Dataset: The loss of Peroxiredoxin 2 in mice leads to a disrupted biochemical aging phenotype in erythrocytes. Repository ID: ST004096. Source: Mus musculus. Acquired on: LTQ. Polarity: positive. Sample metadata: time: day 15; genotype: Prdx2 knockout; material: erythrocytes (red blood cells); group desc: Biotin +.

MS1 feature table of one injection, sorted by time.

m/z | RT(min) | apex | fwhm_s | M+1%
353.3 | 5.11 | 2.3e4 | 3 | -
512.3 | 5.11 | 2.2e4 | 3 | -
836.8 | 5.11 | 2.0e4 | 4 | -
575.3 | 5.11 | 1.8e4 | 5 | -
804.5 | 5.11 | 1.6e4 | 4 | -
570.4 | 5.11 | 1.3e4 | 5 | -
593.6 | 5.11 | 1.0e4 | 2 | -
440.3 | 5.12 | 5.1e4 | 2 | -
329.3 | 5.12 | 4.5e4 | 5 | -
310.0 | 5.12 | 4.3e4 | 2 | -
458.5 | 5.12 | 3.9e4 | 3 | -
273.2 | 5.12 | 3.5e4 | 5 | -
553.2 | 5.12 | 3.2e4 | 2 | -
312.3 | 5.12 | 2.7e4 | 6 | -
461.2 | 5.12 | 2.1e4 | 4 | -
837.2 | 5.12 | 1.9e4 | 7 | -
451.2 | 5.12 | 1.5e4 | 10 | -
673.2 | 5.12 | 1.3e4 | 3 | -
546.7 | 5.12 | 1.2e4 | 5 | -
444.3 | 5.12 | 1.1e4 | 5 | -
798.5 | 5.12 | 1.1e4 | 3 | -
570.2 | 5.12 | 1.1e4 | 7 | -
742.7 | 5.12 | 9.0e3 | 3 | -
645.3 | 5.12 | 8.1e3 | 3 | -
358.4 | 5.12 | 5.4e4 | 2 | -
414.4 | 5.12 | 3.5e4 | 2 | -
459.2 | 5.12 | 2.3e4 | 6 | -
393.2 | 5.12 | 2.1e4 | 7 | -
552.1 | 5.12 | 2.0e4 | 4 | -
443.4 | 5.12 | 1.9e4 | 4 | -
573.1 | 5.12 | 1.6e4 | 3 | -
551.5 | 5.12 | 1.3e4 | 7 | -
557.1 | 5.12 | 1.0e4 | 3 | -
453.7 | 5.13 | 4.9e4 | 3 | -
478.0 | 5.13 | 3.7e4 | 6 | -
415.3 | 5.13 | 3.4e4 | 5 | -
707.4 | 5.13 | 2.0e4 | 3 | -
290.1 | 5.13 | 1.9e4 | 13 | -
483.8 | 5.13 | 1.7e4 | 4 | -
703.4 | 5.13 | 1.3e4 | 4 | -
618.4 | 5.13 | 1.3e4 | 7 | -
805.4 | 5.13 | 9.8e3 | 3 | -
430.4 | 5.14 | 5.1e4 | 2 | -
272.1 | 5.14 | 3.9e4 | 4 | -
259.2 | 5.14 | 3.4e4 | 8 | -
470.2 | 5.14 | 2.9e4 | 3 | -
658.2 | 5.14 | 2.8e4 | 3 | 61
663.3 | 5.14 | 2.6e4 | 2 | -
379.2 | 5.14 | 2.5e4 | 2 | -
509.1 | 5.14 | 2.0e4 | 3 | -
664.4 | 5.14 | 2.0e4 | 2 | -
550.3 | 5.14 | 1.5e4 | 5 | -
565.6 | 5.14 | 1.4e4 | 2 | -
646.5 | 5.14 | 1.4e4 | 3 | -
608.3 | 5.14 | 1.4e4 | 12 | -
760.8 | 5.14 | 1.3e4 | 2 | -
641.1 | 5.14 | 1.2e4 | 2 | -
560.3 | 5.14 | 1.2e4 | 9 | -
687.1 | 5.14 | 9.9e3 | 4 | -
775.2 | 5.14 | 8.7e3 | 2 | -
122.2 | 5.14 | 8.7e3 | 3 | -
306.1 | 5.14 | 6.1e4 | 2 | -
684.4 | 5.14 | 5.8e4 | 2 | -
258.1 | 5.14 | 4.7e4 | 5 | -
685.1 | 5.14 | 4.2e4 | 3 | -
221.2 | 5.14 | 4.1e4 | 4 | -
305.1 | 5.14 | 3.4e4 | 2 | -
810.5 | 5.14 | 3.2e4 | 8 | -
835.4 | 5.14 | 2.8e4 | 2 | -
336.3 | 5.14 | 2.7e4 | 5 | -
656.8 | 5.14 | 2.7e4 | 5 | -
390.3 | 5.14 | 2.4e4 | 8 | -
679.8 | 5.14 | 2.3e4 | 2 | 47
342.2 | 5.14 | 2.2e4 | 7 | -
587.2 | 5.14 | 2.0e4 | 4 | -
853.5 | 5.14 | 1.9e4 | 2 | -
534.2 | 5.14 | 1.8e4 | 7 | 55
784.1 | 5.14 | 1.8e4 | 4 | -
449.3 | 5.14 | 1.8e4 | 6 | -
704.3 | 5.14 | 1.7e4 | 5 | -
526.2 | 5.14 | 1.5e4 | 4 | -
577.5 | 5.14 | 1.4e4 | 9 | -
490.3 | 5.14 | 1.4e4 | 5 | -
712.3 | 5.14 | 1.2e4 | 2 | -
595.7 | 5.14 | 9.9e3 | 4 | -
628.4 | 5.14 | 9.8e3 | 3 | -
611.0 | 5.14 | 9.7e3 | 2 | -
653.8 | 5.14 | 9.3e3 | 3 | -
574.5 | 5.14 | 8.6e3 | 2 | -
651.6 | 5.14 | 8.4e3 | 2 | -
244.2 | 5.15 | 5.7e4 | 5 | -
436.1 | 5.15 | 5.0e4 | 5 | -
810.9 | 5.15 | 4.8e4 | 5 | -
809.9 | 5.15 | 2.3e4 | 4 | -
619.4 | 5.15 | 2.2e4 | 6 | -
406.2 | 5.15 | 2.0e4 | 3 | -
365.2 | 5.15 | 1.9e4 | 5 | -
463.4 | 5.15 | 1.8e4 | 4 | -
480.3 | 5.15 | 1.8e4 | 2 | -
521.0 | 5.15 | 1.6e4 | 5 | -
496.0 | 5.15 | 1.4e4 | 2 | -
688.7 | 5.15 | 1.4e4 | 5 | -
903.7 | 5.15 | 1.2e4 | 4 | -
738.7 | 5.15 | 1.1e4 | 3 | -
711.0 | 5.15 | 1.1e4 | 4 | -
780.3 | 5.15 | 1.1e4 | 5 | -
320.3 | 5.16 | 5.1e4 | 2 | -
669.1 | 5.16 | 4.1e4 | 2 | -
276.1 | 5.16 | 4.1e4 | 4 | -
364.1 | 5.16 | 3.7e4 | 2 | -
676.4 | 5.16 | 3.1e4 | 1 | -
331.3 | 5.16 | 2.5e4 | 8 | -
826.6 | 5.16 | 1.9e4 | 3 | -
380.2 | 5.16 | 1.9e4 | 7 | -
828.0 | 5.16 | 1.8e4 | 3 | -
599.1 | 5.16 | 1.5e4 | 4 | -
720.5 | 5.16 | 1.3e4 | 2 | -
693.3 | 5.16 | 1.3e4 | 4 | -
774.5 | 5.16 | 1.0e4 | 3 | -
319.3 | 5.16 | 5.8e4 | 2 | -
477.9 | 5.16 | 4.9e4 | 2 | -
702.4 | 5.16 | 4.1e4 | 3 | -
537.0 | 5.16 | 3.9e4 | 3 | -
621.5 | 5.16 | 3.0e4 | 3 | -
275.2 | 5.16 | 2.7e4 | 6 | -
533.3 | 5.16 | 2.5e4 | 7 | -
610.2 | 5.16 | 2.2e4 | 2 | -
541.3 | 5.16 | 2.1e4 | 5 | -
588.6 | 5.16 | 2.1e4 | 1 | -
536.0 | 5.16 | 2.0e4 | 4 | -
838.2 | 5.16 | 1.9e4 | 8 | -
677.9 | 5.16 | 1.9e4 | 4 | -
718.4 | 5.16 | 1.8e4 | 3 | -
465.2 | 5.16 | 1.8e4 | 3 | -
617.3 | 5.16 | 1.8e4 | 3 | -
522.2 | 5.16 | 1.5e4 | 4 | -
481.1 | 5.16 | 1.2e4 | 6 | -
568.3 | 5.16 | 1.2e4 | 4 | -
691.9 | 5.16 | 8.8e3 | 3 | -
270.0 | 5.17 | 5.1e4 | 2 | -
702.1 | 5.17 | 4.7e4 | 3 | -
478.9 | 5.17 | 3.5e4 | 2 | -
616.3 | 5.17 | 2.6e4 | 3 | -
784.5 | 5.17 | 2.5e4 | 3 | 67
340.2 | 5.17 | 2.5e4 | 3 | -
540.3 | 5.17 | 1.6e4 | 3 | -
504.3 | 5.17 | 1.4e4 | 4 | -
493.8 | 5.17 | 1.3e4 | 4 | -
625.0 | 5.17 | 1.2e4 | 4 | -
905.1 | 5.17 | 1.1e4 | 2 | -
351.5 | 5.18 | 4.5e4 | 2 | -
317.2 | 5.18 | 4.2e4 | 2 | -
403.3 | 5.18 | 4.1e4 | 3 | -
468.0 | 5.18 | 3.4e4 | 3 | -
786.6 | 5.18 | 2.5e4 | 7 | -
596.1 | 5.18 | 1.0e4 | 5 | -
472.3 | 5.18 | 5.9e4 | 2 | 43
163.2 | 5.18 | 3.9e4 | 2 | -
581.5 | 5.18 | 1.7e4 | 4 | -
633.6 | 5.18 | 1.1e4 | 4 | -
464.1 | 5.19 | 4.1e4 | 6 | -
487.2 | 5.19 | 1.4e4 | 4 | -
340.7 | 5.20 | 5.8e4 | 4 | -
794.2 | 5.20 | 4.9e4 | 3 | 72
491.4 | 5.20 | 3.5e4 | 3 | -
675.3 | 5.20 | 3.0e4 | 1 | -
677.3 | 5.20 | 2.6e4 | 3 | -
726.6 | 5.20 | 1.5e4 | 3 | -
357.3 | 5.20 | 5.7e4 | 3 | -
456.1 | 5.20 | 5.2e4 | 2 | -
837.5 | 5.20 | 4.8e4 | 2 | -
489.3 | 5.20 | 4.7e4 | 2 | -
776.3 | 5.20 | 3.0e4 | 4 | -
467.4 | 5.20 | 2.9e4 | 3 | -
490.2 | 5.20 | 2.8e4 | 2 | -
884.8 | 5.20 | 2.1e4 | 2 | -
904.2 | 5.20 | 2.1e4 | 4 | -
486.3 | 5.20 | 1.9e4 | 6 | -
881.8 | 5.20 | 1.0e4 | 2 | -
715.2 | 5.20 | 1.0e4 | 4 | -
674.4 | 5.21 | 2.9e4 | 2 | -
666.3 | 5.21 | 2.1e4 | 2 | -
754.4 | 5.21 | 2.0e4 | 5 | -
824.2 | 5.21 | 1.3e4 | 3 | -
811.4 | 5.21 | 5.5e4 | 10 | -
833.2 | 5.21 | 4.7e4 | 2 | 48
319.4 | 5.21 | 4.3e4 | 3 | -
195.2 | 5.21 | 3.5e4 | 2 | -
369.3 | 5.21 | 3.3e4 | 6 | -
277.3 | 5.21 | 3.2e4 | 2 | -
129.1 | 5.21 | 3.2e4 | 22 | -
332.2 | 5.21 | 3.1e4 | 2 | -
339.3 | 5.21 | 2.9e4 | 3 | -
679.6 | 5.21 | 2.0e4 | 4 | 47
657.2 | 5.21 | 1.6e4 | 3 | -
800.2 | 5.21 | 1.4e4 | 4 | -
716.4 | 5.21 | 1.3e4 | 3 | -
641.2 | 5.21 | 1.1e4 | 2 | -
935.3 | 5.21 | 9.1e3 | 4 | -
235.3 | 5.22 | 5.0e4 | 4 | -
259.2 | 5.22 | 5.0e4 | 4 | -
281.2 | 5.22 | 3.3e4 | 3 | -
172.2 | 5.22 | 3.2e4 | 7 | -
774.6 | 5.22 | 1.2e4 | 2 | -
810.2 | 5.23 | 4.2e4 | 2 | -
245.2 | 5.23 | 3.7e4 | 4 | -
242.2 | 5.23 | 2.9e4 | 9 | -
270.1 | 5.23 | 2.7e4 | 2 | -
552.3 | 5.23 | 2.4e4 | 7 | -
549.4 | 5.23 | 2.1e4 | 2 | -
787.5 | 5.23 | 2.0e4 | 4 | -
466.2 | 5.23 | 1.9e4 | 5 | -
638.1 | 5.23 | 1.3e4 | 3 | -
145.2 | 5.23 | 1.2e4 | 4 | -
686.2 | 5.23 | 1.2e4 | 5 | -
613.7 | 5.23 | 7.1e3 | 3 | -
766.5 | 5.23 | 2.5e4 | 9 | -
591.3 | 5.23 | 1.9e4 | 5 | -
757.5 | 5.23 | 1.8e4 | 3 | -
573.2 | 5.23 | 1.8e4 | 7 | -
580.4 | 5.23 | 1.6e4 | 4 | -
535.3 | 5.23 | 1.6e4 | 4 | -
495.0 | 5.23 | 1.4e4 | 3 | -
550.3 | 5.23 | 1.3e4 | 3 | -
594.4 | 5.23 | 1.1e4 | 4 | -
784.0 | 5.24 | 4.3e4 | 3 | -
660.3 | 5.24 | 3.9e4 | 2 | -
298.3 | 5.24 | 3.8e4 | 2 | -
714.8 | 5.24 | 3.6e4 | 2 | -
380.2 | 5.24 | 3.2e4 | 3 | -
318.3 | 5.24 | 2.4e4 | 5 | -
578.3 | 5.24 | 2.2e4 | 2 | -
231.1 | 5.24 | 2.2e4 | 14 | -
214.2 | 5.24 | 2.1e4 | 7 | -
683.2 | 5.24 | 1.9e4 | 2 | -
731.7 | 5.24 | 1.6e4 | 3 | -
634.4 | 5.24 | 1.4e4 | 3 | -
176.2 | 5.24 | 1.3e4 | 3 | -
821.6 | 5.24 | 1.3e4 | 4 | -
104.3 | 5.24 | 1.3e4 | 5 | -
481.8 | 5.25 | 5.9e4 | 3 | -
365.3 | 5.25 | 5.5e4 | 2 | -
408.5 | 5.25 | 3.4e4 | 4 | -
177.1 | 5.25 | 1.7e4 | 11 | -
651.2 | 5.25 | 9.1e3 | 2 | -
589.9 | 5.25 | 4.8e4 | 2 | -
546.2 | 5.25 | 4.1e4 | 4 | -
197.1 | 5.25 | 3.5e4 | 13 | -
334.2 | 5.25 | 3.4e4 | 8 | -
595.4 | 5.25 | 2.9e4 | 8 | 53
781.9 | 5.25 | 2.5e4 | 4 | -
225.2 | 5.25 | 2.1e4 | 14 | -
875.2 | 5.25 | 2.0e4 | 4 | -
612.6 | 5.25 | 1.7e4 | 3 | -
468.1 | 5.25 | 1.6e4 | 7 | -
516.2 | 5.25 | 1.6e4 | 4 | -
513.6 | 5.25 | 1.3e4 | 6 | -
921.1 | 5.25 | 1.2e4 | 3 | -
497.1 | 5.25 | 8.7e3 | 2 | -
867.1 | 5.26 | 5.8e4 | 4 | 53
449.6 | 5.26 | 5.1e4 | 1 | -
412.4 | 5.26 | 4.0e4 | 5 | -
180.2 | 5.26 | 3.9e4 | 16 | -
839.1 | 5.26 | 3.1e4 | 8 | -
451.1 | 5.26 | 3.1e4 | 6 | -
464.0 | 5.26 | 2.9e4 | 5 | -
551.5 | 5.26 | 2.2e4 | 8 | -
709.3 | 5.26 | 1.5e4 | 2 | -
155.2 | 5.26 | 1.5e4 | 5 | -
614.3 | 5.26 | 1.2e4 | 3 | -
871.0 | 5.26 | 1.1e4 | 3 | -
632.2 | 5.26 | 1.0e4 | 4 | -
846.7 | 5.26 | 8.1e3 | 3 | -
286.1 | 5.27 | 5.3e4 | 3 | -
255.2 | 5.27 | 4.6e4 | 3 | -
831.0 | 5.27 | 4.2e4 | 6 | -
805.6 | 5.27 | 3.0e4 | 3 | -
773.4 | 5.27 | 2.9e4 | 4 | -
748.9 | 5.27 | 2.1e4 | 4 | -
491.7 | 5.27 | 1.9e4 | 3 | -
673.9 | 5.27 | 1.6e4 | 3 | -
744.6 | 5.27 | 1.4e4 | 3 | -
657.7 | 5.27 | 1.3e4 | 2 | -
656.5 | 5.27 | 1.3e4 | 4 | -
679.1 | 5.27 | 1.2e4 | 4 | -
678.2 | 5.27 | 1.1e4 | 3 | -
750.3 | 5.28 | 5.6e4 | 10 | -
267.2 | 5.28 | 4.6e4 | 3 | -
437.8 | 5.28 | 4.6e4 | 5 | -
483.0 | 5.28 | 3.6e4 | 4 | -
851.5 | 5.28 | 3.2e4 | 3 | -
767.4 | 5.28 | 3.2e4 | 4 | -
825.2 | 5.28 | 2.9e4 | 2 | 42
600.4 | 5.28 | 2.2e4 | 8 | -
673.0 | 5.28 | 1.8e4 | 5 | -
642.3 | 5.28 | 1.7e4 | 4 | -
770.4 | 5.28 | 1.1e4 | 3 | -
327.2 | 5.28 | 3.9e4 | 11 | -
758.0 | 5.28 | 2.1e4 | 4 | -
641.5 | 5.28 | 2.0e4 | 2 | -
493.2 | 5.28 | 1.8e4 | 4 | -
524.9 | 5.28 | 1.8e4 | 3 | -
607.5 | 5.28 | 1.6e4 | 3 | -
823.7 | 5.28 | 1.4e4 | 4 | -
192.2 | 5.28 | 1.1e4 | 14 | -
829.4 | 5.29 | 6.0e4 | 6 | 79
747.6 | 5.29 | 3.8e4 | 3 | -
702.3 | 5.29 | 3.3e4 | 9 | -
713.9 | 5.29 | 3.3e4 | 3 | -
788.4 | 5.29 | 3.1e4 | 10 | -
874.1 | 5.29 | 2.6e4 | 3 | -
601.4 | 5.29 | 2.4e4 | 5 | -
878.4 | 5.29 | 2.1e4 | 3 | -
572.2 | 5.29 | 1.9e4 | 15 | -
690.0 | 5.29 | 1.9e4 | 6 | -
252.2 | 5.29 | 1.8e4 | 7 | -
187.1 | 5.29 | 1.8e4 | 12 | -
548.3 | 5.29 | 1.7e4 | 10 | -
708.9 | 5.29 | 1.6e4 | 2 | -
665.7 | 5.29 | 1.4e4 | 4 | -
707.6 | 5.29 | 1.3e4 | 7 | -
296.1 | 5.30 | 6.1e4 | 3 | -
295.3 | 5.30 | 6.1e4 | 3 | -
408.2 | 5.30 | 5.5e4 | 4 | -
855.4 | 5.30 | 4.9e4 | 4 | -
437.2 | 5.30 | 4.3e4 | 3 | -
289.2 | 5.30 | 3.9e4 | 5 | -
294.2 | 5.30 | 3.0e4 | 7 | -
526.2 | 5.30 | 2.5e4 | 3 | -
697.9 | 5.30 | 2.4e4 | 4 | -
744.0 | 5.30 | 2.0e4 | 2 | -
694.9 | 5.30 | 2.0e4 | 3 | -
540.2 | 5.30 | 1.9e4 | 11 | -
660.7 | 5.30 | 1.7e4 | 4 | -
495.5 | 5.30 | 1.6e4 | 3 | -
233.2 | 5.30 | 1.6e4 | 10 | -
733.2 | 5.30 | 1.5e4 | 6 | -
726.5 | 5.30 | 1.3e4 | 3 | -
615.6 | 5.30 | 1.3e4 | 6 | -
625.6 | 5.30 | 1.2e4 | 5 | -
531.4 | 5.30 | 1.2e4 | 5 | -
739.9 | 5.30 | 1.0e4 | 3 | -
603.9 | 5.30 | 1.0e4 | 4 | -
476.1 | 5.30 | 4.6e4 | 4 | -
808.4 | 5.30 | 3.1e4 | 2 | -
482.1 | 5.30 | 2.7e4 | 3 | -
828.0 | 5.30 | 2.5e4 | 6 | -
481.2 | 5.30 | 2.2e4 | 4 | -
449.0 | 5.30 | 2.2e4 | 2 | -
618.1 | 5.30 | 2.1e4 | 5 | -
492.1 | 5.30 | 2.1e4 | 7 | -
673.6 | 5.30 | 1.5e4 | 3 | -
690.9 | 5.30 | 1.5e4 | 3 | -
387.3 | 5.31 | 5.4e4 | 7 | -
458.2 | 5.31 | 5.1e4 | 2 | -
159.2 | 5.31 | 1.9e4 | 14 | -
250.3 | 5.31 | 1.9e4 | 11 | -
232.1 | 5.31 | 1.8e4 | 18 | -
188.1 | 5.31 | 1.7e4 | 11 | -
735.3 | 5.31 | 1.7e4 | 2 | -
700.2 | 5.31 | 1.6e4 | 4 | -
700.8 | 5.31 | 1.6e4 | 2 | -
306.0 | 5.32 | 6.1e4 | 3 | -
244.2 | 5.32 | 4.6e4 | 6 | -
256.2 | 5.32 | 4.5e4 | 4 | -
315.2 | 5.32 | 4.1e4 | 6 | -
728.3 | 5.32 | 3.2e4 | 5 | -
802.7 | 5.32 | 3.0e4 | 5 | -
374.2 | 5.32 | 2.6e4 | 6 | -
652.4 | 5.32 | 2.4e4 | 6 | -
160.4 | 5.32 | 2.3e4 | 8 | -
589.2 | 5.32 | 2.0e4 | 4 | -
822.5 | 5.32 | 1.8e4 | 8 | -
798.7 | 5.32 | 1.5e4 | 5 | -
504.3 | 5.32 | 1.4e4 | 4 | -
248.2 | 5.32 | 1.4e4 | 7 | -
191.2 | 5.32 | 1.1e4 | 5 | -
200.2 | 5.32 | 5.7e4 | 3 | -
810.2 | 5.32 | 3.3e4 | 5 | -
532.3 | 5.32 | 2.9e4 | 7 | -
333.2 | 5.32 | 2.7e4 | 13 | -
740.7 | 5.32 | 2.6e4 | 2 | -
508.3 | 5.32 | 2.1e4 | 4 | -
282.3 | 5.32 | 2.0e4 | 10 | -
222.2 | 5.32 | 1.9e4 | 3 | -
465.0 | 5.32 | 1.4e4 | 4 | -
378.2 | 5.33 | 5.8e4 | 3 | -
147.2 | 5.33 | 4.4e4 | 19 | -
765.3 | 5.33 | 3.1e4 | 4 | -
818.4 | 5.33 | 2.8e4 | 1 | -
828.5 | 5.33 | 2.4e4 | 5 | -
685.6 | 5.33 | 2.4e4 | 2 | -
630.5 | 5.33 | 2.2e4 | 3 | -
809.6 | 5.33 | 2.1e4 | 5 | -
767.2 | 5.33 | 2.0e4 | 7 | -
826.6 | 5.33 | 2.0e4 | 5 | -
696.8 | 5.33 | 1.9e4 | 6 | -
541.5 | 5.33 | 1.4e4 | 2 | -
671.3 | 5.33 | 1.4e4 | 3 | -
688.3 | 5.33 | 1.3e4 | 2 | -
